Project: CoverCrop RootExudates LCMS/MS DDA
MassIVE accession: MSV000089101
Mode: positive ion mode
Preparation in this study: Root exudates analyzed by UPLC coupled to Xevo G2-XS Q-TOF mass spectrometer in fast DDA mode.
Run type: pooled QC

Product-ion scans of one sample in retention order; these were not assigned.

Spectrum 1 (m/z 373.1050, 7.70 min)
106.0154=530 106.0205=454 115.0229=763 124.9926=577 149.0357=656 158.0409=277 192.0563=422 211.0301=364 229.0408=1000 269.0961=292 292.2221=285 292.2380=347 293.0822=312 297.0582=456

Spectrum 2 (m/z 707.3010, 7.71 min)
69.0336=106 155.0710=1000 156.0750=46 173.0822=176 191.0906=19 241.1056=254 259.1175=175 277.1396=20 327.1471=30 345.1536=78 346.1771=31 464.2224=22 528.5577=23 648.3231=29

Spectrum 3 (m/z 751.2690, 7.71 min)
207.0637=54 307.1755=45 389.1176=89 396.7167=52 407.1267=159 413.1251=71 449.1454=42 475.1582=61 493.1672=374 494.1781=59 561.1934=45 647.2492=43 665.2414=61 751.2785=1000

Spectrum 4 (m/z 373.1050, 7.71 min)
115.0227=1000 135.0863=260 149.0302=735 158.0435=397 191.0764=365 192.0503=500 211.0269=301 229.0325=438 229.0432=351 230.0473=417 248.1374=307 297.0610=359 298.0767=464 338.1485=563

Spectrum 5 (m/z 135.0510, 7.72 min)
77.0386=209 77.0455=45 79.0557=146 91.0545=1000 92.0550=45 103.0513=66 105.0707=69 115.0507=110 115.0556=321 115.0617=133 116.0559=44 116.0675=48 119.0532=32 120.0521=49

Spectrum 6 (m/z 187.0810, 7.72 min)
81.0734=189 91.0563=1000 105.0361=184 105.0731=286 115.0522=260 117.0711=341 128.0599=193 129.0701=305 141.0723=459 153.0665=249 154.0738=204 154.0845=187 157.0633=255 172.0862=264

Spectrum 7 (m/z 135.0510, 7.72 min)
65.0377=36 65.0410=80 77.0394=301 79.0523=31 91.0549=1000 92.0559=49 92.0658=20 95.0515=18 102.0460=18 105.0694=68 115.0558=470 116.0584=59 117.0658=17 121.0642=19

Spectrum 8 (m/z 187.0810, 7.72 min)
77.0371=270 91.0562=1000 115.0628=504 117.0718=702 128.0612=478 129.0670=253 129.0723=512 141.0695=257 153.0706=220 154.0726=213 154.0806=226 157.0626=381 158.0737=272 172.0935=312

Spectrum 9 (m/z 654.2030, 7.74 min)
149.0241=113 207.0653=1000 208.0683=66 265.1080=612 266.1062=19 266.1175=18 413.1209=49 414.1327=12

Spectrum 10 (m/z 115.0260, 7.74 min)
61.0033=32 63.0222=243 63.0277=49 65.0417=60 74.0174=55 75.0055=46 75.0111=83 85.0112=32 87.0266=47 89.0374=1000 89.0440=373 90.0439=118 93.9353=49 113.0408=86

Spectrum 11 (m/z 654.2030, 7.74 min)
149.0241=195 207.0661=1000 208.0673=65 265.1081=655 266.1073=20 266.1168=44 413.1210=25

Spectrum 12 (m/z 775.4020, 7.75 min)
229.0495=11 399.1981=1000 400.2052=139

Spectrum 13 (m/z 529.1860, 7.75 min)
149.0235=422 189.0548=837 190.0610=104 207.0644=606 207.0782=141 247.0969=394 247.1075=108 265.1029=157 297.0383=439 298.0501=87 355.0832=1000 356.0862=145 413.1211=447 471.1696=126

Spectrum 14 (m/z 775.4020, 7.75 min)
229.0496=23 399.1993=1000 400.2038=106 775.3998=11

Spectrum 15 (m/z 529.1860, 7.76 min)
149.0232=332 189.0547=651 207.0638=555 207.0723=221 247.0958=471 265.1048=234 265.1166=120 297.0391=379 305.1454=60 355.0827=1000 356.0874=260 395.1212=60 413.1263=343 467.1589=63

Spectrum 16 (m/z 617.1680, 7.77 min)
149.0224=53 207.0648=186 207.0767=77 229.0450=45 229.0531=59 277.0735=52 403.1006=1000 404.1049=98 421.1487=253 421.1714=75 422.1554=74 443.1270=46

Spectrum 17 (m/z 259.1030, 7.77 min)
91.0553=366 105.0351=175 105.0702=363 105.0768=136 128.0643=169 129.0706=529 142.0768=300 143.0849=988 143.0928=245 157.1022=1000 158.1111=83 172.0893=107 180.0962=97 185.1346=209

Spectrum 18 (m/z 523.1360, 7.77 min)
149.0214=59 207.0663=103 229.0573=43 237.0700=40 253.1149=51 265.1081=124 269.0840=78 327.1226=1000 328.1375=133 328.2017=44 337.1330=46 340.3284=93 379.2753=49 403.1077=69

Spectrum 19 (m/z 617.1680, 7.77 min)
207.0647=244 265.1062=48 277.0740=58 403.0999=1000 404.1063=46 421.1542=190 430.1852=57

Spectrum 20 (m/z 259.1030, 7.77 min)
91.0580=281 105.0698=366 115.0640=142 129.0662=237 141.0733=132 142.0787=152 143.0823=438 143.0910=175 157.0996=1000 158.1043=196 165.0667=129 171.0796=198 171.1146=166 172.0841=125

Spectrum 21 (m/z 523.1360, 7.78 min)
121.1078=56 149.0224=104 207.0640=82 229.0477=166 240.2054=65 265.1024=140 268.1803=56 269.0841=209 327.1225=1000 328.1354=265 339.1611=83 404.1136=92 430.2179=59 505.3059=56

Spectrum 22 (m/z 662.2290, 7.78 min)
149.0244=91 157.0465=33 207.0649=234 208.0742=41 215.0913=1000 216.0959=61 247.1037=17 265.1078=640 266.1124=81 310.3024=20 340.2329=29 421.1505=73 422.1588=22 442.7002=28

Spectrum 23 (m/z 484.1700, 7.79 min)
117.0685=242 150.0368=309 230.1176=422 230.1309=243 259.2303=211 288.1596=1000 288.1695=739 301.0726=220 324.2668=242 385.1285=238 396.2988=238 408.1220=332 449.2621=287 467.2949=314

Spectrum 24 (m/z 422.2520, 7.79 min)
149.0261=114 177.0557=52 183.1067=32 193.0509=291 207.0647=32 230.2466=48 256.2632=1000 257.2652=116 257.2758=44 274.2750=160 340.1747=25 340.2119=34 340.2428=52 378.2207=34

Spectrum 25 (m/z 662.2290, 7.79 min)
149.0225=73 149.0320=21 207.0663=274 208.0685=26 215.0917=1000 216.0945=64 216.1109=20 265.1090=900 266.1125=74 414.1352=22 421.1469=106 599.3385=15 627.2100=24 662.2294=16

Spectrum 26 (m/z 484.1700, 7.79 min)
115.0855=332 190.0751=239 221.0685=196 250.1687=270 288.1554=481 288.1649=1000 289.1594=177 310.1391=227 362.6602=262 385.2919=196 441.2667=212 466.2705=297 467.2550=220 467.2720=183

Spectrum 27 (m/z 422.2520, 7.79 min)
149.0237=131 178.1643=32 189.0244=34 193.0453=42 193.0548=158 205.0974=33 229.0725=32 243.0755=40 256.2656=1000 257.1145=32 257.1320=34 257.2686=126 274.2721=129 274.2835=145

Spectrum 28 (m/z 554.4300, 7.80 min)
166.1232=220 253.2275=380 254.2122=264 265.2353=374 266.2113=533 283.2377=531 284.2207=792 301.2492=253 353.3217=1000 354.3196=299 448.3473=272 466.3654=248 536.4392=416 537.4424=338

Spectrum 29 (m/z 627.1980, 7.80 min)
129.0521=25 149.0282=18 157.0518=142 207.0669=34 215.0921=1000 216.0925=53 265.1045=22 305.1564=15 375.2335=14 413.1210=63 413.1352=23 421.1443=17 421.1595=23 627.1931=38

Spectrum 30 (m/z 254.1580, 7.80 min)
95.0946=399 109.1065=553 121.1015=539 123.1192=644 149.1339=775 154.0618=455 171.1054=532 172.0753=692 196.1095=834 197.1218=429 211.1410=1000 212.1371=462 225.1448=664 254.1545=937

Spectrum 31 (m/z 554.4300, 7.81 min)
253.2262=199 254.2132=142 265.2281=200 266.2130=629 283.2362=343 284.2227=440 284.2510=146 352.3427=154 353.3174=1000 353.3337=158 370.3458=205 466.3639=327 536.4496=587 537.4521=287

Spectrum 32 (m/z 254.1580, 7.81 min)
105.0719=208 109.1017=450 128.0570=230 135.0816=257 135.1174=278 157.0905=205 171.1075=263 172.0746=1000 196.1106=223 197.1220=267 210.1261=309 211.1388=233 238.1666=236 239.1328=242

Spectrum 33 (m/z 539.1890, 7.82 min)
99.0838=26 147.0998=13 166.1294=17 195.0635=81 217.1675=13 227.1503=14 281.1003=1000 282.0924=13 282.1090=54 367.1375=821 368.1401=128 453.1741=452 454.1837=86 522.2210=28

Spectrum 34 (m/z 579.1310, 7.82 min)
149.0246=134 189.0558=58 207.0661=386 208.0739=23 247.0987=24 265.1028=39 265.1182=24 297.0399=89 355.0819=542 356.0855=79 413.1229=1000 414.1285=184

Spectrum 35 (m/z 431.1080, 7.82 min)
149.0241=1000 150.0322=117 177.0581=106 189.0576=133 207.0665=761 208.0682=68 235.0967=132 265.1099=81 297.0382=205 309.0789=42 355.0824=116 355.0952=50 356.0861=53 389.2628=45

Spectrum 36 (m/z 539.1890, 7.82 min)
195.0648=189 207.0659=23 265.1070=22 281.0994=849 282.1047=84 367.1375=1000 368.1414=170 382.1185=17 453.1730=504 454.1646=40 454.1792=67 454.1993=21 466.2355=19 521.1043=22

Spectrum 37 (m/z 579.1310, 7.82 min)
149.0243=141 189.0553=73 207.0658=415 208.0667=16 247.0948=22 265.1083=88 297.0387=88 355.0821=527 356.0870=86 413.1229=1000 414.1234=100 414.1406=53

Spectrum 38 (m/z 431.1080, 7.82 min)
149.0240=1000 177.0564=80 189.0562=139 189.0632=76 207.0626=541 207.0718=298 208.0686=74 235.0915=74 235.1020=76 265.1114=92 297.0415=225 298.0441=65 355.0838=146 355.0986=54

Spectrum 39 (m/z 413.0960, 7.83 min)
121.0263=15 149.0236=656 150.0278=38 189.0548=405 190.0584=32 207.0658=162 208.0725=17 281.0461=20 289.1187=13 290.1180=24 297.0396=1000 298.0442=123 355.0812=253 356.0865=42

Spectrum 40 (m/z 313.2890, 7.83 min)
109.1015=12 119.0937=11 211.2099=10 268.2644=1000 269.2618=59 269.2743=123 286.1547=14

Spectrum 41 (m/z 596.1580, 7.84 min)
149.0247=53 189.0579=13 207.0663=213 208.0676=11 265.1098=50 297.0374=11 355.0821=237 356.0855=26 413.1232=1000 414.1267=143

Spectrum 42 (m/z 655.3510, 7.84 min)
146.0443=472 151.0737=1000 208.0692=573 265.1076=556 363.2312=607 381.2958=517 408.2027=494 421.1131=674 424.2175=494 445.1899=506 493.1820=506 552.1088=517 608.3054=719 625.2747=472

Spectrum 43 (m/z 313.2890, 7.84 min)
85.1063=14 95.0895=22 105.0731=19 105.0828=13 123.1198=15 159.0862=13 179.8432=15 192.8475=22 211.2036=16 243.1354=12 243.1996=15 254.0818=17 268.2648=1000 269.2671=205

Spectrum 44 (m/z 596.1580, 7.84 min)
149.0263=46 189.0496=13 207.0660=211 208.0692=25 265.1030=14 265.1196=20 297.0428=21 355.0831=196 356.0896=32 413.1234=1000 414.1274=155

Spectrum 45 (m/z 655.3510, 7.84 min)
149.0242=578 206.1464=318 479.2292=333 486.2681=304 551.1080=296 552.0996=289 572.2530=348 601.9961=1000 615.2935=393 622.2734=289 637.2451=326 637.3660=489 638.2296=348 646.3851=378

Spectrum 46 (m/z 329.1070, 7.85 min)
83.0889=26 100.0834=43 105.0311=21 159.0952=22 204.9850=31 207.1206=36 223.1494=30 247.2260=33 254.2531=36 268.2632=1000 269.2625=106 269.2749=131 286.1853=31 288.0536=30

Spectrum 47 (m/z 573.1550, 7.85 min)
207.0695=712 247.0573=107 265.1064=358 265.1230=105 266.1117=123 269.1077=80 305.0986=123 327.1231=220 367.1180=93 396.2614=75 425.1604=1000 426.1574=159 453.1109=102 453.1325=73

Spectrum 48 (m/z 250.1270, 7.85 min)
81.0750=46 149.0407=44 163.0643=37 191.0944=36 208.1126=614 208.1237=113 209.1178=66 221.1213=1000 222.1218=134 222.1360=68 234.1196=38 234.1337=87 235.1364=343 236.1351=98

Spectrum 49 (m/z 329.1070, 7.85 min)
123.1223=48 161.0936=45 165.0230=40 211.2083=56 241.0632=63 244.1188=45 254.2481=93 257.1534=47 268.2654=1000 269.2586=51 269.2743=219 270.2454=40 289.1567=62 311.2274=61

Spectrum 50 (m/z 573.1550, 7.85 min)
149.0243=695 207.0655=778 208.0795=143 265.0985=238 265.1107=679 266.1087=164 270.1190=228 327.1292=141 353.1822=156 365.6706=146 381.1885=131 425.1550=1000 425.1739=218 426.1597=160

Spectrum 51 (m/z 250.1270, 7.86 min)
151.1150=41 207.1046=99 208.1114=499 208.1227=129 220.1126=109 221.1220=1000 222.1257=137 234.1294=91 234.1413=61 235.1332=292 235.1463=149 236.1336=44 236.1500=88 248.1441=64

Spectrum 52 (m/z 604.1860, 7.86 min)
149.0244=145 157.0510=74 189.0573=30 207.0670=643 208.0687=56 215.0938=125 265.1091=104 355.0820=181 413.1215=1000 414.1223=183 414.1446=92 421.1490=39 569.1699=68 570.1810=47

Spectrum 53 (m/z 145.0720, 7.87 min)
79.0555=85 91.0527=73 91.0593=125 103.0567=127 105.0707=1000 115.0548=658 116.0566=93 116.0631=84 117.0732=83 127.0546=239 128.0629=360 129.0642=158 129.0716=565 130.0768=445

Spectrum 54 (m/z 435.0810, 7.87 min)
117.0627=288 149.0247=508 161.0641=314 189.0620=633 229.0664=307 245.1463=295 247.0981=815 268.2121=282 287.0850=1000 287.0945=662 321.1310=320 388.7447=452 404.2045=364 417.2630=433

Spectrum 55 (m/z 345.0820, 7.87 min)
77.0405=299 117.0711=605 147.0963=650 147.1255=329 160.1252=394 186.0828=467 203.1104=1000 235.9673=394 259.1275=504 263.2171=920 264.1736=343 264.2202=513 272.2038=380 286.2312=431

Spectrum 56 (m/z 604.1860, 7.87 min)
149.0233=110 157.0520=84 189.0550=22 207.0660=704 208.0691=86 215.0919=97 265.1120=62 277.0688=26 297.0368=25 335.1163=28 355.0822=118 413.1239=1000 414.1277=233 569.1684=107

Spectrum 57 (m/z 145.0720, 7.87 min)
77.0354=67 91.0513=107 91.0581=171 103.0547=82 105.0702=1000 115.0562=958 116.0542=74 116.0604=77 117.0704=140 127.0521=136 127.0588=75 128.0634=581 129.0712=743 130.0789=465

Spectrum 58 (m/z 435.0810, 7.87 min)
112.1141=326 149.0232=1000 150.0294=292 189.0562=539 205.0892=306 217.0973=292 224.2093=382 229.0543=285 247.0929=653 247.2362=507 256.2651=368 287.0859=396 288.0929=306 329.1753=306

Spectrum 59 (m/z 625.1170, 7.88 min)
173.0889=642 178.1246=580 215.0870=659 215.0987=675 245.0160=766 282.0893=753 293.1064=778 341.1108=704 404.7684=766 435.2463=543 495.2746=629 580.3585=1000 604.8750=963 607.3374=877

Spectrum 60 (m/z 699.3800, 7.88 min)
207.0692=905 265.1101=422 266.0782=828 271.1584=705 333.1716=1000 385.1315=448 435.0707=438 444.2755=790 516.1561=467 537.7145=495 552.2249=505 655.2559=667 682.3270=628 688.5536=943

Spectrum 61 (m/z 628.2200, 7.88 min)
170.1164=290 207.0541=135 207.0690=530 215.0917=662 215.1055=290 216.0976=592 255.0812=147 256.1639=283 257.1606=143 413.1146=378 413.1319=1000 414.1288=267 620.3787=141 628.2119=212

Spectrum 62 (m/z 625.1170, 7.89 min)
207.0631=616 245.0312=1000 260.0560=581 351.2541=775 392.2484=668 401.2001=539 402.1752=614 448.6982=614 476.2680=786 485.0567=722 494.0830=624 500.2618=571 608.3059=657 613.1281=624

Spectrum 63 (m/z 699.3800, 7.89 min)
207.0694=1000 211.1056=355 231.0559=366 265.1059=839 350.2314=355 399.1871=584 417.1591=494 435.2192=774 439.2601=387 453.1100=355 553.3149=419 576.1805=721 682.3601=430 684.1730=376

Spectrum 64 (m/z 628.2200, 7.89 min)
170.1203=492 207.0591=244 207.0669=273 215.0927=1000 215.1130=269 216.0976=516 216.1087=188 288.1782=135 297.0562=123 350.2129=135 413.1096=149 413.1269=590 413.1460=212 610.3470=194

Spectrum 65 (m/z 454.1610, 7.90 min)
130.0333=35 133.0294=71 149.0241=552 184.1744=34 188.0724=240 206.0831=39 207.0663=311 230.1192=885 231.1230=45 288.1601=239 289.1611=49 336.0873=1000 337.0902=136 337.1025=58

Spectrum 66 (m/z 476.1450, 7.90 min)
89.0635=185 149.0222=361 171.0069=469 194.0667=200 207.0661=946 229.0459=586 229.0543=279 230.1316=301 263.1339=218 288.1618=276 310.1502=230 328.1613=1000 458.3512=230 468.7364=182

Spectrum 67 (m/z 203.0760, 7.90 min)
91.0564=397 105.0699=1000 115.0539=240 117.0697=168 119.0838=476 119.0899=241 128.0614=277 131.0868=204 141.0710=252 142.0791=737 145.0649=410 159.0832=212 160.0917=218 175.1124=195

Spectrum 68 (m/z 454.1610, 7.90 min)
130.0298=46 133.0300=60 133.0384=35 149.0238=394 188.0703=155 207.0658=296 208.0685=40 230.1192=844 231.1249=63 288.1606=277 289.1660=43 336.0880=1000 337.0954=224 353.3216=39

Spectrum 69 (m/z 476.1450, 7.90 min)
149.0269=345 171.0067=186 207.0648=218 207.0740=347 229.0510=1000 230.1174=250 288.1577=397 288.1687=192 298.0478=183 328.1496=200 328.1684=256 380.9221=185 409.1876=190 436.1740=219

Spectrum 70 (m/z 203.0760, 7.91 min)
91.0539=632 105.0712=944 115.0565=427 119.0846=582 119.0913=457 128.0632=345 129.0697=468 130.0747=251 141.0749=379 142.0747=441 142.0813=1000 145.0641=302 160.0871=370 175.1126=194

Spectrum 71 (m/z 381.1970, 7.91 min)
135.0792=605 147.1203=457 149.0285=1000 163.0509=637 191.1503=531 201.0369=435 203.1442=478 268.0045=372 272.0939=382 299.1134=425 307.1576=489 309.0712=393 345.2135=573 349.2255=457

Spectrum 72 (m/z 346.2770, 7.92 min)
105.0698=405 105.0789=152 133.0617=483 133.0687=226 149.0190=84 170.0432=86 204.1423=151 211.1131=86 212.2364=1000 212.2470=200 229.1401=263 243.0248=110 264.1584=100 305.1801=120

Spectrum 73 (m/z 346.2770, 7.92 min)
58.0672=161 105.0693=427 105.0813=193 133.0667=933 134.0794=193 149.0279=144 205.0963=211 212.2352=1000 212.2468=461 213.2455=135 223.1019=196 247.1494=159 288.0942=143 328.2300=179

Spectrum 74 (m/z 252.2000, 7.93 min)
69.0716=1000 91.0580=492 93.0664=455 95.0870=568 97.0663=500 105.0691=495 107.0851=955 109.1010=427 119.0850=403 119.0922=896 121.1027=580 135.1185=592 165.0937=439 170.1586=439

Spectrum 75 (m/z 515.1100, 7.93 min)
119.0868=171 207.0593=220 229.0429=234 229.0535=1000 269.1188=277 271.1104=182 288.1275=243 307.1565=182 317.1665=174 341.1513=193 343.2694=174 406.1255=186 444.0116=239 488.2947=171

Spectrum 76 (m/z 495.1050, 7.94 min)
149.0307=96 207.0542=128 207.0646=636 208.0904=86 229.0505=1000 230.0523=84 259.2169=276 267.0776=89 324.1695=77 351.1487=76 395.0723=937 395.0885=190 396.0691=149 478.2853=140

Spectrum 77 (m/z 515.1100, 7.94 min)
171.0179=666 207.0651=790 215.0997=561 229.0439=947 244.1432=518 265.1053=824 400.0050=438 407.7043=1000 413.1616=561 424.2717=605 464.3339=395 496.2398=658 498.2323=412 498.3867=456

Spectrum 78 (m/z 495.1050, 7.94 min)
149.0197=77 149.0275=79 207.0625=253 207.0746=257 208.0798=74 229.0486=871 259.2190=278 260.2340=88 294.2783=70 321.1594=69 379.1769=77 395.0729=1000 396.0740=114 413.1558=73

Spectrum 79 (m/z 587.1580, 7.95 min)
149.0248=398 207.0671=1000 208.0667=75 215.0967=113 216.0983=76 277.0688=65 335.1138=63 337.1136=76 355.0861=226 413.1267=480 414.1281=63 489.2987=54 541.1730=57 576.4371=54

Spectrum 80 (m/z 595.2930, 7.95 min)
112.1152=67 149.0216=361 149.0321=91 207.0658=1000 297.0408=71 355.0819=121 413.1140=205 413.1292=439 414.1186=40 447.2950=89 448.3077=44 561.1447=391 577.2562=51 578.3503=58

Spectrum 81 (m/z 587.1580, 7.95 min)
138.1308=98 143.0380=108 149.0274=441 207.0656=1000 265.1128=124 355.0738=115 355.0834=219 365.1590=113 387.2823=84 413.1226=472 414.1196=172 541.1867=85 558.2772=166 564.8181=124

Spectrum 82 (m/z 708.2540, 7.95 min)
194.1221=12 207.0632=12 342.1837=13 368.6999=12 370.2065=13 484.1938=51 533.0861=16 550.3469=15 609.1599=57 610.1888=22 627.2180=13 654.3589=28 692.3276=28 708.2628=1000

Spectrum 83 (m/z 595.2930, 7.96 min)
149.0237=297 167.0355=21 207.0656=1000 208.0713=31 355.0822=53 355.0984=35 356.0889=14 413.1236=492 413.1487=31 414.1304=40 447.2936=80 448.3031=15 521.0984=25 561.1413=178

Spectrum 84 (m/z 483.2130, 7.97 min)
101.0620=1000 149.0203=504 153.0982=345 173.0953=398 207.0593=431 219.1730=358 238.1509=358 396.6871=657 406.2950=584 423.2484=511 426.1556=584 432.2151=465 456.2719=345 466.2811=522

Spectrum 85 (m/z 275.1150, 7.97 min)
81.0793=526 95.0913=538 105.0327=680 109.0657=487 134.0930=731 153.0291=487 163.1337=692 178.0746=487 187.1550=577 202.0582=577 220.1048=500 246.1319=705 260.1541=889 261.1535=1000

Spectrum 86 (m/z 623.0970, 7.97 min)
149.0212=165 161.1347=57 207.0661=1000 211.0108=60 216.1360=58 229.0437=271 229.0530=162 265.1074=106 324.1544=76 333.1469=66 382.1711=62 399.1196=83 457.0778=122 508.7479=83

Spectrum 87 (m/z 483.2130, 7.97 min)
101.0580=375 149.0241=274 151.0993=369 219.1739=619 247.0562=292 257.2138=310 266.1708=294 387.1697=327 398.1621=327 425.2043=458 426.1599=1000 437.3101=256 455.2134=256 466.2794=348

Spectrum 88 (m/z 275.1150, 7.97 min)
115.0627=280 119.0844=390 123.1118=424 134.0804=373 147.1161=483 157.1037=449 175.9294=280 180.0968=288 187.1243=533 188.1242=356 207.0706=313 229.1637=356 260.1232=305 261.1596=1000

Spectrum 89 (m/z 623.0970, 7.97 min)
107.0914=87 149.0224=334 149.0333=132 177.0572=121 207.0651=1000 207.0726=572 229.0444=155 229.0533=529 230.0465=214 390.1253=96 435.1008=85 457.0811=226 594.8224=102 617.1061=82

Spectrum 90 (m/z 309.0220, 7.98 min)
107.0433=253 112.1108=253 119.0909=434 123.1146=220 133.1046=360 166.0825=233 196.1130=287 206.0992=440 207.0935=313 227.1551=427 227.1661=1000 249.1570=307 252.0932=253 291.1580=240

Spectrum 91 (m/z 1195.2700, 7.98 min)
601.1234=148 617.1026=1000 617.1282=144 618.1095=234 765.1509=47 823.1516=47 823.1794=61 824.1606=39 892.5221=48 1011.2035=41 1029.1967=47 1029.2289=95 1029.2573=54 1030.2458=105
